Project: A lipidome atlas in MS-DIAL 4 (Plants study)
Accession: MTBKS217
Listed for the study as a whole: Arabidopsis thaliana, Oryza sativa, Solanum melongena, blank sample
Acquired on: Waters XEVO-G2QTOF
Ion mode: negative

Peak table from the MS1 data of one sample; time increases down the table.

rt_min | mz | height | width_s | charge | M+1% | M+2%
3.17 | 583.376 | 6.5e2 | 2 | - | - | -
3.17 | 1047.661 | 3.6e2 | 2 | - | - | -
3.17 | 585.380 | 2.4e2 | 2 | - | - | -
3.18 | 770.501 | 7.1e2 | 2 | - | - | -
3.18 | 949.511 | 4.2e2 | 4 | - | - | -
3.18 | 829.495 | 2.5e2 | 3 | - | - | -
3.18 | 744.483 | 6.9e2 | 3 | 1 | 42 | -
3.18 | 844.509 | 4.2e2 | 3 | - | - | -
3.18 | 1036.646 | 3.1e2 | 3 | - | - | -
3.19 | 757.473 | 2.4e2 | 5 | - | - | -
3.19 | 912.573 | 5.3e2 | 4 | - | - | -
3.19 | 888.604 | 3.5e2 | 5 | 1 | 57 | -
3.19 | 1071.630 | 3.3e2 | 3 | - | - | -
3.20 | 693.448 | 2.7e2 | 5 | - | - | -
3.23 | 221.840 | 3.7e2 | 7 | - | - | -
3.24 | 197.809 | 6.8e2 | 5 | - | - | -
3.26 | 799.455 | 5.9e2 | 8 | - | - | -
3.27 | 127.051 | 2.6e2 | 10 | - | - | -
3.29 | 134.898 | 2.7e2 | 7 | - | - | -
3.29 | 150.067 | 2.4e2 | 11 | - | - | -
3.32 | 953.542 | 5.4e2 | 6 | - | - | -
3.32 | 912.601 | 3.6e2 | 7 | - | - | -
3.35 | 860.558 | 3.8e2 | 3 | - | - | -
3.35 | 124.050 | 3.0e2 | 12 | - | - | -
3.35 | 136.052 | 2.9e2 | 12 | - | - | -
3.36 | 937.629 | 6.5e2 | 3 | - | - | -
3.36 | 857.456 | 4.6e2 | 2 | - | - | -
3.37 | 840.544 | 6.6e2 | 3 | - | - | -
3.37 | 142.884 | 5.3e2 | 3 | - | - | -
3.37 | 865.396 | 3.2e2 | 8 | - | - | -
3.37 | 134.036 | 2.8e2 | 4 | - | - | -
3.38 | 197.808 | 6.6e2 | 10 | - | - | -
3.38 | 412.193 | 5.1e2 | 2 | - | - | -
3.38 | 735.481 | 4.6e2 | 3 | - | - | -
3.38 | 221.843 | 4.3e2 | 4 | - | - | -
3.38 | 863.438 | 3.9e2 | 2 | - | - | -
3.38 | 695.460 | 3.8e2 | 11 | - | - | -
3.38 | 107.024 | 2.9e2 | 8 | - | - | -
3.38 | 148.053 | 2.6e2 | 16 | - | - | -
3.39 | 195.811 | 6.5e2 | 3 | - | - | -
3.39 | 669.465 | 6.1e2 | 2 | - | - | -
3.39 | 867.515 | 6.0e2 | 5 | - | - | -
3.39 | 638.425 | 6.0e2 | 2 | - | - | -
3.39 | 197.805 | 5.7e2 | 8 | - | - | -
3.39 | 199.806 | 4.0e2 | 7 | - | - | -
3.39 | 231.933 | 3.0e2 | 10 | - | - | -
3.39 | 800.544 | 2.8e2 | 5 | - | - | -
3.39 | 200.857 | 2.5e2 | 4 | - | - | -
3.39 | 825.546 | 3.6e2 | 4 | - | - | -
3.39 | 673.460 | 2.9e2 | 3 | - | - | -
3.39 | 116.931 | 2.6e2 | 5 | - | - | -
3.40 | 886.584 | 4.8e2 | 4 | - | - | -
3.40 | 156.982 | 2.9e2 | 18 | - | - | -
3.40 | 320.718 | 2.6e2 | 11 | - | - | -
3.41 | 1019.621 | 3.3e2 | 4 | - | - | -
3.42 | 886.609 | 5.2e2 | 6 | - | - | -
3.42 | 771.505 | 3.7e2 | 5 | - | - | -
3.42 | 660.446 | 3.0e2 | 6 | - | - | -
3.42 | 873.589 | 2.8e2 | 3 | 1 | 59 | -
3.44 | 341.307 | 6.3e2 | 6 | - | - | -
3.44 | 908.483 | 5.4e2 | 5 | - | - | -
3.44 | 651.451 | 2.9e2 | 4 | - | - | -
3.44 | 738.259 | 2.4e2 | 5 | - | - | -
3.46 | 997.560 | 6.3e2 | 4 | - | - | -
3.46 | 106.040 | 2.9e2 | 8 | - | - | -
3.47 | 888.598 | 4.0e2 | 8 | - | - | -
3.47 | 134.034 | 3.5e2 | 7 | - | - | -
3.47 | 116.926 | 3.2e2 | 15 | - | - | -
3.49 | 695.466 | 3.7e2 | 4 | - | - | -
3.50 | 255.825 | 6.5e2 | 3 | - | - | -
3.50 | 742.465 | 3.5e2 | 4 | - | - | -
3.50 | 150.068 | 3.0e2 | 23 | - | - | -
3.50 | 123.054 | 4.5e2 | 2 | - | - | -
3.50 | 144.881 | 4.0e2 | 22 | - | - | -
3.50 | 956.576 | 3.5e2 | 1 | - | - | -
3.50 | 425.368 | 3.1e2 | 3 | - | - | -
3.50 | 661.441 | 2.5e2 | 2 | - | - | -
3.50 | 1041.566 | 2.4e2 | 2 | - | - | -
3.51 | 257.820 | 6.5e2 | 5 | - | - | -
3.51 | 180.841 | 6.4e2 | 26 | - | - | -
3.51 | 951.645 | 4.8e2 | 4 | 1 | 50 | -
3.51 | 893.130 | 4.1e2 | 1 | 2 | 93 | -
3.51 | 1181.860 | 4.0e2 | 1 | - | - | -
3.51 | 806.503 | 3.3e2 | 2 | - | - | -
3.51 | 125.037 | 2.5e2 | 10 | - | - | -
3.51 | 122.037 | 2.5e2 | 2 | - | - | -
3.51 | 830.496 | 3.1e2 | 3 | - | - | -
3.51 | 834.565 | 2.8e2 | 6 | - | - | -
3.51 | 780.490 | 5.7e2 | 2 | - | - | -
3.51 | 137.034 | 2.5e2 | 6 | - | - | -
3.52 | 889.603 | 4.1e2 | 8 | - | - | -
3.52 | 136.051 | 3.3e2 | 14 | - | - | -
3.52 | 124.050 | 3.0e2 | 6 | - | - | -
3.52 | 863.589 | 2.6e2 | 7 | - | - | -
3.53 | 1054.509 | 2.7e2 | 6 | - | - | -
3.54 | 655.438 | 2.5e2 | 6 | - | - | -
3.61 | 123.057 | 3.4e2 | 18 | - | - | -
3.64 | 810.473 | 4.9e2 | 5 | - | - | -
3.68 | 884.395 | 2.4e2 | 11 | - | - | -
3.70 | 798.528 | 5.4e2 | 6 | - | - | -
